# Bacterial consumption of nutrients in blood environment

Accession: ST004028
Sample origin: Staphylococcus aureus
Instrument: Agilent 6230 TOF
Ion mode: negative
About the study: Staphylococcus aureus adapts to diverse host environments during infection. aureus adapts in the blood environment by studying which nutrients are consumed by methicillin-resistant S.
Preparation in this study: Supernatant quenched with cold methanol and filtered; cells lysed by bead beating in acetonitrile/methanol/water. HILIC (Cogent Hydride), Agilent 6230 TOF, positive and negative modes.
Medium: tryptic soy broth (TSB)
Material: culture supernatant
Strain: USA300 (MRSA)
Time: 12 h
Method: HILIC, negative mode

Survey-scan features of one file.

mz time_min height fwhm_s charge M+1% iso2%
503.353 11.52 1.8e4 4 - - -
793.448 11.52 1.6e4 4 - - -
510.261 11.52 1.5e4 6 - - -
389.213 11.52 1.5e4 6 - - -
657.385 11.52 1.4e4 8 - - -
672.365 11.52 1.2e4 7 - - -
276.139 11.52 1.1e4 5 - - -
379.208 11.52 1.1e4 5 - - -
583.314 11.52 1.1e4 7 - - -
1055.607 11.52 1.1e4 6 1 56 -
480.234 11.52 1.1e4 4 - - -
553.296 11.52 1.0e4 8 - - -
525.335 11.52 1.0e4 6 - - -
597.325 11.52 9.7e3 4 - - -
512.239 11.52 9.6e3 9 - - -
457.226 11.52 9.2e3 5 - - -
453.225 11.52 9.1e3 6 - - -
491.261 11.52 8.8e3 5 - - -
470.260 11.52 8.4e3 7 - - -
647.340 11.52 6.8e3 4 1 63 -
590.306 11.52 6.1e3 5 - - -
573.314 11.52 6.1e3 8 - - -
537.272 11.52 6.1e3 5 - - -
630.361 11.52 6.0e3 4 - - -
564.309 11.52 5.9e3 8 - - -
136.864 11.52 5.7e3 7 - - -
644.342 11.53 3.7e4 7 - - -
339.090 11.53 2.8e4 6 - - -
463.264 11.53 2.4e4 5 - - -
351.179 11.53 2.3e4 16 - - -
713.402 11.53 2.2e4 6 - - -
84.009 11.53 1.9e4 28 - - -
558.320 11.53 1.8e4 11 - - -
612.370 11.53 1.7e4 5 - - -
501.297 11.53 1.7e4 8 - - -
463.196 11.53 1.5e4 6 - - -
159.979 11.53 1.1e4 5 - - -
590.381 11.53 7.1e3 5 - - -
715.403 11.53 6.0e3 4 - - -
280.142 11.55 4.5e4 8 - - -
340.160 11.55 3.0e4 8 1 22 -
261.075 11.55 2.8e4 6 - - -
482.252 11.55 1.8e4 5 - - -
607.296 11.55 1.1e4 8 1 53 -
160.976 11.55 1.1e4 6 - - -
375.064 11.55 9.8e3 23 - - -
987.498 11.55 7.0e3 9 - - -
148.949 11.55 7.0e3 5 - - -
785.415 11.55 6.9e3 6 1 67 -
697.407 11.55 5.3e3 13 - - -
573.302 11.55 5.2e3 15 - - -
459.275 11.57 2.7e4 5 - - -
575.274 11.57 2.2e4 4 - - -
327.065 11.57 2.1e4 7 1 23 -
602.301 11.57 2.1e4 6 1 40 -
571.299 11.57 1.9e4 6 - - -
504.246 11.57 1.5e4 5 - - -
282.138 11.57 1.5e4 5 - - -
578.281 11.57 1.2e4 4 - - -
631.355 11.57 1.2e4 9 - - -
729.402 11.57 1.2e4 4 - - -
582.356 11.57 9.4e3 13 - - -
302.127 11.57 8.9e3 4 - - -
643.368 11.57 8.6e3 6 - - -
767.446 11.57 7.9e3 5 - - -
389.036 11.57 7.0e3 4 - - -
288.935 11.57 6.1e3 4 - - -
349.149 11.57 5.8e3 4 - - -
679.379 11.57 5.6e3 4 - - -
432.185 11.58 4.5e4 9 - - -
642.293 11.58 3.7e4 11 1 38 -
174.955 11.58 3.6e4 8 - - -
400.176 11.58 3.4e4 9 1 23 36
624.281 11.58 2.4e4 7 1 39 -
532.285 11.58 2.1e4 6 - - -
416.247 11.58 1.7e4 11 1 30 -
665.339 11.58 8.9e3 7 1 49 -
215.138 11.58 8.3e3 6 - - -
676.319 11.58 8.0e3 5 1 49 -
673.367 11.58 6.6e3 9 - - -
937.523 11.58 6.5e3 5 - - -
424.153 11.58 6.5e3 6 - - -
395.053 11.58 6.2e3 6 - - -
467.169 11.58 6.2e3 4 - - -
310.150 11.60 4.0e4 6 1 21 51
810.453 11.60 1.9e4 10 1 52 -
275.055 11.60 1.8e4 8 - - -
422.156 11.60 1.7e4 7 - - -
628.350 11.60 1.3e4 13 1 52 43
662.302 11.60 1.1e4 6 - - -
242.942 11.60 1.1e4 8 - - -
449.176 11.60 1.1e4 8 - - -
427.270 11.60 5.9e3 6 - - -
660.347 11.60 5.1e3 7 - - -
523.265 11.62 3.8e4 8 1 32 41
367.176 11.62 3.7e4 7 - - -
614.333 11.62 3.6e4 8 - - -
230.075 11.62 3.1e4 8 - - -
203.055 11.62 2.9e4 9 - - -
213.084 11.62 2.9e4 11 - - -
372.223 11.62 2.9e4 12 - - -
658.361 11.62 1.7e4 12 1 49 -
753.433 11.62 1.6e4 7 1 52 -
615.320 11.62 1.5e4 7 - - -
355.232 11.62 1.4e4 7 - - -
129.975 11.62 1.3e4 15 - - -
343.043 11.62 1.3e4 8 - - -
211.082 11.62 1.2e4 9 - - -
277.186 11.62 1.1e4 8 - - -
616.322 11.62 1.1e4 7 - - -
205.053 11.62 1.0e4 8 - - -
486.239 11.62 9.7e3 7 - - -
491.267 11.62 9.6e3 6 - - -
297.110 11.62 9.6e3 4 - - -
617.331 11.62 9.0e3 9 - - -
357.141 11.62 9.0e3 11 - - -
443.262 11.62 8.8e3 14 - - -
605.257 11.62 8.8e3 5 - - -
672.348 11.62 8.6e3 6 - - -
601.282 11.62 8.6e3 7 - - -
647.311 11.62 8.5e3 17 - - -
715.378 11.62 8.4e3 8 - - -
456.278 11.62 8.3e3 7 - - -
499.169 11.62 8.0e3 12 - - -
725.387 11.62 7.3e3 6 - - -
511.138 11.62 6.6e3 4 - - -
694.327 11.62 5.5e3 8 - - -
541.300 11.62 5.4e3 12 - - -
807.372 11.62 5.2e3 4 - - -
421.222 11.63 3.4e4 7 - - -
521.283 11.63 2.2e4 14 - - -
256.112 11.63 1.9e4 8 - - -
119.946 11.63 1.7e4 12 - - -
661.284 11.63 1.5e4 6 - - -
201.122 11.63 1.3e4 11 - - -
260.135 11.63 1.1e4 6 - - -
471.213 11.63 1.1e4 8 - - -
443.130 11.63 1.1e4 21 - - -
636.405 11.63 9.4e3 18 - - -
441.197 11.63 7.6e3 10 - - -
136.987 11.63 7.3e3 9 - - -
513.292 11.63 6.3e3 12 - - -
754.335 11.63 5.3e3 5 - - -
606.280 11.63 5.2e3 4 - - -
832.423 11.65 3.1e4 8 1 50 22
407.215 11.65 2.3e4 9 - - -
415.182 11.65 1.8e4 12 - - -
618.330 11.65 9.8e3 11 - - -
492.258 11.65 9.6e3 11 - - -
475.234 11.65 9.3e3 12 - - -
566.289 11.65 8.9e3 10 - - -
282.960 11.65 5.4e3 18 - - -
337.163 11.67 3.5e4 12 - - -
386.239 11.67 2.4e4 9 1 23 -
507.264 11.67 2.3e4 8 - - -
517.282 11.67 2.2e4 10 - - -
293.137 11.67 2.1e4 10 - - -
402.232 11.67 2.0e4 11 1 26 -
339.160 11.67 1.4e4 6 - - -
477.253 11.67 1.3e4 16 - - -
474.240 11.67 1.0e4 6 - - -
319.065 11.67 7.6e3 8 - - -
280.961 11.67 7.5e3 19 - - -
514.275 11.67 6.5e3 7 - - -
497.303 11.67 6.4e3 14 - - -
700.333 11.67 5.9e3 10 - - -
516.249 11.67 5.6e3 6 - - -
653.387 11.67 5.4e3 6 - - -
536.264 11.67 5.4e3 11 - - -
228.984 11.68 2.9e4 73 - - -
546.260 11.68 2.6e4 9 - - -
422.216 11.68 2.5e4 11 - - -
683.404 11.68 1.7e4 10 - - -
586.353 11.68 1.5e4 7 - - -
522.273 11.68 1.5e4 12 - - -
575.293 11.68 1.3e4 5 - - -
459.246 11.68 8.3e3 16 - - -
409.194 11.68 8.0e3 10 - - -
567.237 11.68 8.0e3 17 - - -
612.338 11.68 7.9e3 8 - - -
496.247 11.68 7.8e3 9 - - -
469.212 11.68 7.7e3 16 - - -
403.163 11.68 6.5e3 9 - - -
243.089 11.68 5.8e3 8 - - -
690.310 11.68 5.7e3 7 - - -
569.269 11.68 5.4e3 13 - - -
543.296 11.70 4.0e4 9 1 47 -
1158.093 11.70 2.8e4 29 1 31 -
190.038 11.70 2.1e4 14 - - -
654.364 11.70 2.0e4 21 1 39 -
1134.651 11.70 1.8e4 20 1 61 24
808.398 11.70 1.8e4 11 1 47 -
438.209 11.70 1.7e4 17 - - -
208.932 11.70 1.7e4 12 - - -
348.108 11.70 1.6e4 7 - - -
392.157 11.70 1.4e4 15 - - -
457.275 11.70 1.3e4 11 - - -
512.225 11.70 1.3e4 5 - - -
296.133 11.70 1.2e4 5 - - -
554.299 11.70 1.1e4 6 - - -
468.221 11.70 1.1e4 17 - - -
245.023 11.70 1.1e4 13 - - -
442.259 11.70 1.0e4 6 - - -
1156.633 11.70 9.8e3 12 1 72 -
598.352 11.70 9.5e3 14 - - -
414.240 11.70 8.9e3 8 - - -
535.245 11.70 8.4e3 17 - - -
351.085 11.70 7.6e3 23 - - -
553.283 11.70 7.3e3 7 - - -
533.271 11.70 7.1e3 7 - - -
329.116 11.70 7.0e3 7 - - -
350.102 11.70 6.8e3 22 - - -
630.331 11.70 6.8e3 7 - - -
230.123 11.70 6.6e3 5 - - -
596.369 11.70 6.6e3 8 - - -
501.236 11.70 6.3e3 6 - - -
705.316 11.70 6.0e3 18 - - -
192.035 11.70 6.0e3 15 - - -
526.251 11.72 4.5e4 13 - - -
408.201 11.72 2.6e4 20 - - -
112.039 11.72 2.4e4 23 - - -
417.165 11.72 2.2e4 7 - - -
312.129 11.72 1.9e4 10 - - -
314.132 11.72 1.8e4 8 1 32 -
382.186 11.72 1.7e4 14 - - -
463.203 11.72 1.3e4 11 - - -
304.102 11.72 1.3e4 7 - - -
473.266 11.72 1.3e4 19 - - -
508.258 11.72 1.3e4 9 - - -
506.227 11.72 1.3e4 8 - - -
356.157 11.72 9.9e3 12 - - -
419.161 11.72 9.3e3 7 - - -
411.057 11.72 9.3e3 8 - - -
341.215 11.72 9.1e3 9 - - -
577.303 11.72 7.4e3 10 - - -
616.310 11.72 6.9e3 6 - - -
552.278 11.72 6.9e3 12 - - -
238.931 11.72 6.7e3 12 - - -
348.171 11.72 6.7e3 7 - - -
316.947 11.72 6.6e3 13 - - -
363.037 11.72 6.5e3 22 - - -
589.323 11.72 6.0e3 10 - - -
1038.001 11.72 5.7e3 21 - - -
610.303 11.72 5.6e3 10 - - -
648.333 11.72 5.2e3 13 - - -
339.091 11.73 3.5e4 15 - - -
261.075 11.73 3.3e4 14 1 15 38
463.285 11.73 2.1e4 7 1 27 -
588.330 11.73 1.1e4 16 - - -
449.245 11.73 7.8e3 9 - - -
382.120 11.75 3.3e4 10 - - -
298.150 11.75 2.5e4 8 - - -
650.351 11.75 1.2e4 10 - - -
478.238 11.75 1.1e4 10 - - -
388.216 11.75 1.1e4 8 - - -
472.232 11.75 8.8e3 6 - - -
450.229 11.75 8.3e3 5 - - -
301.113 11.75 8.1e3 7 - - -
455.229 11.75 7.9e3 7 - - -
492.250 11.75 7.8e3 9 - - -
398.248 11.75 6.7e3 10 - - -
278.964 11.75 6.1e3 24 - - -
361.072 11.75 5.8e3 14 - - -
135.028 11.75 5.7e3 46 - - -
380.155 11.75 5.6e3 9 - - -
441.054 11.75 5.3e3 8 - - -
352.109 11.77 3.5e4 8 - - -
855.492 11.77 3.2e4 11 1 53 23
454.231 11.77 2.7e4 8 - - -
448.231 11.77 1.8e4 10 - - -
277.070 11.77 1.8e4 18 - - -
490.244 11.77 1.7e4 8 1 41 -
704.309 11.77 1.5e4 15 - - -
326.146 11.77 1.4e4 16 - - -
600.321 11.77 1.4e4 11 - - -
433.275 11.77 1.3e4 5 - - -
279.128 11.77 1.2e4 8 - - -
317.179 11.77 9.7e3 8 - - -
57.976 11.77 9.5e3 52 - - -
476.221 11.77 8.9e3 6 - - -
513.301 11.77 8.6e3 12 - - -
90.133 11.77 8.4e3 20 - - -
342.140 11.77 8.3e3 13 - - -
666.292 11.77 8.2e3 7 - - -
274.093 11.77 7.6e3 6 - - -
801.363 11.77 6.4e3 9 - - -
287.170 11.77 5.9e3 6 - - -
470.226 11.78 2.1e4 10 - - -
353.158 11.78 1.8e4 14 - - -
691.378 11.78 8.3e3 8 1 52 -
291.093 11.78 7.8e3 5 - - -
318.103 11.78 7.1e3 6 - - -
111.870 11.78 6.5e3 11 - - -
437.187 11.78 5.7e3 10 - - -
580.203 11.80 3.7e4 11 1 28 -
346.124 11.80 3.5e4 13 - - -
394.185 11.80 1.3e4 13 - - -
323.147 11.80 1.0e4 12 - - -
295.116 11.80 8.1e3 4 - - -
575.312 11.80 7.1e3 7 - - -
911.447 11.80 6.8e3 8 - - -
350.181 11.80 6.5e3 15 - - -
362.125 11.80 5.3e3 10 - - -
300.113 11.80 5.1e3 5 - - -
682.326 11.82 4.0e4 13 1 42 19
502.190 11.82 2.2e4 14 - - -
268.053 11.82 2.1e4 18 - - -
512.217 11.82 2.0e4 10 1 33 17
889.462 11.82 1.3e4 6 1 47 -
504.189 11.82 9.0e3 9 - - -
752.385 11.82 8.8e3 10 - - -
348.113 11.82 8.5e3 9 - - -
498.211 11.82 8.4e3 7 - - -
440.209 11.82 8.1e3 21 - - -
410.196 11.82 8.1e3 17 - - -
542.210 11.82 7.9e3 9 - - -
570.176 11.82 7.9e3 10 - - -
279.068 11.82 7.6e3 18 - - -
677.362 11.82 6.5e3 4 - - -
401.167 11.82 5.6e3 7 - - -
386.161 11.82 5.4e3 8 - - -
370.143 11.83 2.0e4 15 1 23 -
531.260 11.83 1.7e4 12 1 36 -
251.101 11.83 5.8e3 9 - - -
413.175 11.83 5.6e3 8 - - -
370.088 11.85 2.9e4 8 1 19 -
424.198 11.85 1.5e4 13 - - -
749.296 11.85 1.4e4 9 1 39 -
1042.504 11.85 1.1e4 11 1 62 -
438.075 11.85 8.7e3 9 - - -
701.331 11.85 8.6e3 6 - - -
1064.482 11.85 7.5e3 12 1 59 -
771.281 11.85 6.4e3 9 1 59 -
850.341 11.85 6.1e3 8 - - -
753.378 11.85 5.2e3 6 - - -
519.266 11.85 5.1e3 6 - - -
202.118 11.87 1.7e4 15 - - -
339.138 11.87 1.6e4 9 - - -
316.111 11.87 1.5e4 11 - - -
494.196 11.87 1.4e4 8 - - -
383.166 11.87 1.4e4 6 - - -
360.059 11.87 1.4e4 8 - - -
354.062 11.87 9.3e3 6 - - -
464.202 11.87 7.7e3 16 - - -
378.187 11.87 7.1e3 17 - - -
428.047 11.87 7.0e3 7 - - -
716.322 11.87 6.7e3 9 2 61 -
399.166 11.87 6.5e3 14 - - -
426.190 11.87 6.4e3 8 - - -
1086.466 11.87 5.5e3 10 - - -
132.921 11.88 1.8e4 45 - - -
365.109 11.88 1.5e4 20 - - -
355.085 11.88 1.2e4 19 - - -
240.091 11.88 1.1e4 26 - - -
616.299 11.88 5.7e3 8 - - -
228.058 11.90 7.8e3 6 - - -
629.260 11.90 6.6e3 13 - - -
407.170 11.90 6.5e3 5 - - -
144.922 11.92 3.8e4 53 1 14 -
134.890 11.92 2.9e4 10 1 12 -
239.981 11.92 6.1e3 28 - - -
134.865 11.93 3.4e4 12 - - -
237.983 11.93 3.4e4 43 - - -
396.113 11.93 1.2e4 8 - - -
913.460 11.93 6.0e3 7 - - -
318.097 11.95 4.0e4 9 1 17 34
520.220 11.95 9.5e3 12 - - -
388.184 11.95 9.0e3 13 - - -
677.276 11.95 6.0e3 6 - - -
335.065 11.95 5.5e3 16 - - -
176.825 11.97 4.2e4 9 - - -
173.830 11.97 2.2e4 10 - - -
180.861 11.97 2.1e4 11 1 16 66
178.862 11.97 1.8e4 11 - - -
248.849 11.97 8.4e3 11 - - -
246.851 11.97 7.7e3 11 - - -
175.827 11.97 7.5e3 13 - - -
250.848 11.97 6.2e3 11 - - -
184.856 11.97 6.0e3 12 - - -
778.482 11.98 1.1e4 15 1 53 -
112.937 11.98 9.2e3 13 - - -
148.949 11.98 7.1e3 11 - - -
138.866 11.98 5.2e3 15 - - -
187.860 12.02 7.7e3 34 - - -
216.935 12.02 5.7e3 18 - - -
173.926 12.02 5.3e3 34 - - -
242.942 12.03 1.1e4 14 - - -
232.917 12.03 7.6e3 9 - - -
190.927 12.03 6.0e3 18 - - -
242.150 12.03 5.5e3 12 - - -
165.893 12.03 5.2e3 37 - - -
174.955 12.05 3.6e4 14 - - -
760.398 12.05 2.0e4 14 - - -
164.934 12.05 1.7e4 16 - - -
126.880 12.05 8.8e3 12 - - -
166.924 12.05 6.2e3 16 - - -
165.836 12.07 6.2e3 35 - - -
238.857 12.08 1.6e4 34 - - -
619.272 12.08 5.2e3 6 - - -
402.198 12.10 3.2e4 17 1 24 8
